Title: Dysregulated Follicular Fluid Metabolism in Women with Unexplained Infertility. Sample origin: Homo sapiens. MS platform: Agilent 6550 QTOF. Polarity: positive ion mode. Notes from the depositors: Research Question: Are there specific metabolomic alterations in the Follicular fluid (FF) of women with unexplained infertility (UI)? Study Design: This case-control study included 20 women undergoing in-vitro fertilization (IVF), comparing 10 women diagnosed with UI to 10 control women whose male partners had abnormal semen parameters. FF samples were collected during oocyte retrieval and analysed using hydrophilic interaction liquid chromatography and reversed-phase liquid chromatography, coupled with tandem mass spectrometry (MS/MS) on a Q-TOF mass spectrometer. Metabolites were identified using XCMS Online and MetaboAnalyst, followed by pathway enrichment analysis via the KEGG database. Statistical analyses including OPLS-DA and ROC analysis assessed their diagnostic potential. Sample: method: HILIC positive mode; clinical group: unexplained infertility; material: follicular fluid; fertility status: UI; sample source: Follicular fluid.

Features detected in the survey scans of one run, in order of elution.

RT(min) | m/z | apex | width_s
2.76 | 814.384 | 1.4e3 | 37
2.76 | 180.084 | 1.4e3 | 42
2.76 | 348.155 | 1.3e3 | 27
2.76 | 410.930 | 1.2e3 | 41
2.76 | 680.488 | 1.1e3 | 43
2.76 | 346.141 | 1.1e3 | 21
2.76 | 153.064 | 1.1e3 | 25
2.76 | 374.731 | 1.1e3 | 29
2.76 | 319.132 | 1.0e3 | 50
2.76 | 408.933 | 1.0e3 | 57
2.76 | 793.455 | 1.0e3 | 16
2.76 | 318.145 | 9.8e2 | 23
2.76 | 181.132 | 9.8e2 | 36
2.76 | 622.539 | 9.7e2 | 30
2.76 | 268.261 | 9.6e2 | 12
2.76 | 361.230 | 9.5e2 | 28
2.76 | 701.404 | 9.3e2 | 21
2.76 | 775.483 | 9.2e2 | 16
2.76 | 568.566 | 8.8e2 | 41
2.76 | 391.280 | 8.8e2 | 19
2.76 | 179.083 | 8.6e2 | 59
2.76 | 645.490 | 8.5e2 | 63
2.76 | 372.957 | 8.5e2 | 22
2.76 | 604.567 | 8.4e2 | 41
2.76 | 492.644 | 8.2e2 | 22
2.76 | 411.108 | 8.1e2 | 31
2.76 | 378.330 | 8.0e2 | 31
2.76 | 721.638 | 7.7e2 | 22
2.82 | 132.100 | 5.0e3 | 22
2.82 | 760.577 | 3.5e3 | 32
2.82 | 172.093 | 2.5e3 | 26
2.82 | 200.126 | 2.0e3 | 11
2.82 | 412.281 | 2.0e3 | 29
2.82 | 413.282 | 1.4e3 | 24
2.82 | 816.381 | 1.2e3 | 27
2.82 | 272.792 | 1.2e3 | 27
2.82 | 476.250 | 1.1e3 | 33
2.82 | 528.843 | 1.0e3 | 26
2.82 | 168.075 | 9.3e2 | 67
2.82 | 770.530 | 9.2e2 | 11
2.82 | 330.750 | 9.0e2 | 17
2.82 | 394.212 | 8.9e2 | 37
2.82 | 171.113 | 8.8e2 | 33
2.82 | 620.542 | 8.1e2 | 17
2.82 | 774.524 | 7.7e2 | 13
2.85 | 142.085 | 6.2e3 | 44
2.85 | 255.099 | 4.0e3 | 29
2.85 | 396.159 | 2.9e3 | 14
2.85 | 134.116 | 2.7e3 | 52
2.85 | 256.099 | 1.8e3 | 33
2.85 | 283.101 | 1.7e3 | 18
2.85 | 277.119 | 1.3e3 | 36
2.85 | 193.132 | 1.2e3 | 59
2.85 | 576.365 | 1.2e3 | 21
2.85 | 214.140 | 1.2e3 | 30
2.85 | 812.387 | 1.1e3 | 33
2.85 | 664.521 | 1.0e3 | 11
2.85 | 524.848 | 1.0e3 | 14
2.85 | 666.519 | 9.7e2 | 18
2.85 | 779.551 | 9.0e2 | 13
2.85 | 231.140 | 8.7e2 | 48
2.85 | 149.023 | 8.4e2 | 18
2.85 | 611.179 | 8.0e2 | 50
2.89 | 162.074 | 6.6e3 | 21
2.89 | 650.588 | 3.5e3 | 72
2.89 | 438.375 | 3.4e3 | 148
2.89 | 699.401 | 2.9e3 | 22
2.89 | 679.624 | 1.5e3 | 60
2.89 | 143.083 | 1.2e3 | 45
2.89 | 141.137 | 1.1e3 | 45
2.89 | 144.079 | 1.0e3 | 65
2.89 | 200.235 | 9.5e2 | 77
2.95 | 305.083 | 1.6e3 | 28
2.95 | 634.447 | 9.5e2 | 100
2.95 | 608.383 | 8.1e2 | 28
3.00 | 868.546 | 1.2e3 | 56
3.00 | 603.706 | 1.1e3 | 28
3.00 | 853.511 | 1.0e3 | 24
3.00 | 114.891 | 8.8e2 | 32
3.05 | 528.266 | 8.0e3 | 67
3.05 | 213.161 | 1.3e3 | 52
3.05 | 545.748 | 1.3e3 | 21
3.05 | 425.838 | 1.2e3 | 28
3.05 | 547.164 | 1.1e3 | 35
3.05 | 543.750 | 1.1e3 | 28
3.05 | 777.577 | 1.0e3 | 31
3.05 | 311.918 | 9.8e2 | 31
3.05 | 214.121 | 9.3e2 | 47
3.05 | 721.624 | 8.8e2 | 18
3.05 | 719.624 | 8.6e2 | 24
3.05 | 833.543 | 6.9e2 | 15
3.07 | 194.005 | 3.2e3 | 32
3.07 | 427.834 | 1.8e3 | 32
3.07 | 483.404 | 1.7e3 | 141
3.07 | 362.132 | 1.4e3 | 43
3.07 | 257.199 | 1.2e3 | 84
3.07 | 209.978 | 1.1e3 | 18
3.07 | 196.002 | 1.0e3 | 24
3.07 | 309.921 | 9.1e2 | 24
3.07 | 245.130 | 8.5e2 | 18
3.12 | 307.061 | 1.8e3 | 24
3.12 | 545.168 | 1.6e3 | 31
3.12 | 413.133 | 1.3e3 | 30
3.12 | 837.537 | 1.2e3 | 31
3.12 | 835.540 | 1.1e3 | 32
3.12 | 583.867 | 1.1e3 | 21
3.12 | 288.286 | 8.8e2 | 36
3.12 | 195.147 | 8.3e2 | 28
3.12 | 231.088 | 8.0e2 | 22
3.17 | 265.078 | 3.0e3 | 28
3.17 | 268.116 | 2.7e3 | 54
3.17 | 778.524 | 1.5e3 | 52
3.17 | 407.998 | 1.4e3 | 22
3.17 | 144.980 | 1.3e3 | 86
3.17 | 624.842 | 1.1e3 | 25
3.17 | 505.850 | 1.1e3 | 24
3.17 | 200.092 | 9.2e2 | 25
3.17 | 779.562 | 9.1e2 | 28
3.17 | 190.093 | 8.3e2 | 22
3.17 | 228.266 | 8.2e2 | 21
3.17 | 508.203 | 7.5e2 | 15
3.17 | 855.506 | 7.5e2 | 17
3.25 | 678.620 | 3.0e3 | 72
3.25 | 527.429 | 1.7e3 | 140
3.25 | 237.100 | 1.6e3 | 109
3.25 | 110.095 | 1.4e3 | 82
3.25 | 385.176 | 1.4e3 | 47
3.25 | 181.052 | 1.3e3 | 18
3.25 | 432.234 | 1.2e3 | 74
3.25 | 581.870 | 9.9e2 | 18
3.25 | 543.969 | 9.9e2 | 17
3.25 | 318.297 | 9.4e2 | 36
3.25 | 611.360 | 8.9e2 | 36
3.25 | 441.277 | 8.6e2 | 18
3.25 | 120.044 | 8.2e2 | 21
3.25 | 289.044 | 8.2e2 | 14
3.25 | 724.419 | 8.1e2 | 41
3.29 | 434.777 | 4.2e3 | 29
3.29 | 202.051 | 3.8e3 | 33
3.29 | 174.147 | 3.7e3 | 43
3.29 | 158.095 | 3.3e3 | 140
3.29 | 139.061 | 2.9e3 | 44
3.29 | 446.884 | 1.8e3 | 25
3.29 | 536.160 | 1.7e3 | 110
3.29 | 651.592 | 1.4e3 | 60
3.29 | 465.953 | 1.4e3 | 22
3.29 | 200.065 | 1.3e3 | 39
3.29 | 213.112 | 1.3e3 | 43
3.29 | 659.885 | 9.3e2 | 17
3.29 | 137.106 | 8.3e2 | 17
3.29 | 228.179 | 7.2e2 | 25
3.35 | 226.178 | 8.3e3 | 23
3.35 | 354.891 | 2.3e3 | 36
3.35 | 394.349 | 1.9e3 | 133
3.35 | 244.188 | 1.7e3 | 17
3.35 | 546.827 | 1.7e3 | 25
3.35 | 276.876 | 1.2e3 | 36
3.35 | 180.172 | 1.0e3 | 13
3.35 | 124.038 | 1.0e3 | 34
3.35 | 548.825 | 9.0e2 | 24
3.35 | 252.120 | 7.8e2 | 22
3.42 | 352.894 | 7.2e3 | 36
3.42 | 266.170 | 5.8e3 | 21
3.42 | 371.159 | 3.5e3 | 36
3.42 | 269.072 | 1.8e3 | 21
3.42 | 429.117 | 1.4e3 | 62
3.42 | 174.936 | 1.4e3 | 28
3.42 | 380.334 | 1.2e3 | 95
3.42 | 203.033 | 9.9e2 | 21
3.47 | 357.144 | 5.1e3 | 29
3.47 | 344.207 | 3.4e3 | 18
3.47 | 274.879 | 1.9e3 | 43
3.47 | 255.159 | 1.7e3 | 24
3.47 | 251.116 | 1.7e3 | 177
3.47 | 299.120 | 1.6e3 | 15
3.54 | 208.131 | 7.8e3 | 39
3.54 | 127.072 | 6.6e3 | 36
3.54 | 189.072 | 2.8e3 | 34
3.54 | 343.129 | 2.1e3 | 29
3.54 | 415.102 | 1.5e3 | 19
3.60 | 120.100 | 4.0e3 | 47
3.60 | 571.455 | 1.5e3 | 140
3.60 | 271.165 | 1.2e3 | 75
3.60 | 349.185 | 1.1e3 | 32
3.60 | 245.127 | 1.0e3 | 39
3.65 | 289.038 | 3.8e3 | 32
3.65 | 404.954 | 3.3e3 | 25
3.65 | 343.292 | 2.7e3 | 30
3.65 | 406.951 | 2.6e3 | 25
3.65 | 240.230 | 2.5e3 | 55
3.65 | 267.057 | 2.5e3 | 28
3.65 | 166.071 | 2.2e3 | 29
3.65 | 346.996 | 1.5e3 | 17
3.65 | 816.381 | 1.3e3 | 28
3.65 | 812.387 | 1.2e3 | 40
3.65 | 229.136 | 1.1e3 | 52
3.65 | 331.128 | 1.1e3 | 25
3.73 | 291.025 | 4.3e3 | 21
3.73 | 488.650 | 1.9e3 | 49
3.73 | 136.110 | 1.4e3 | 42
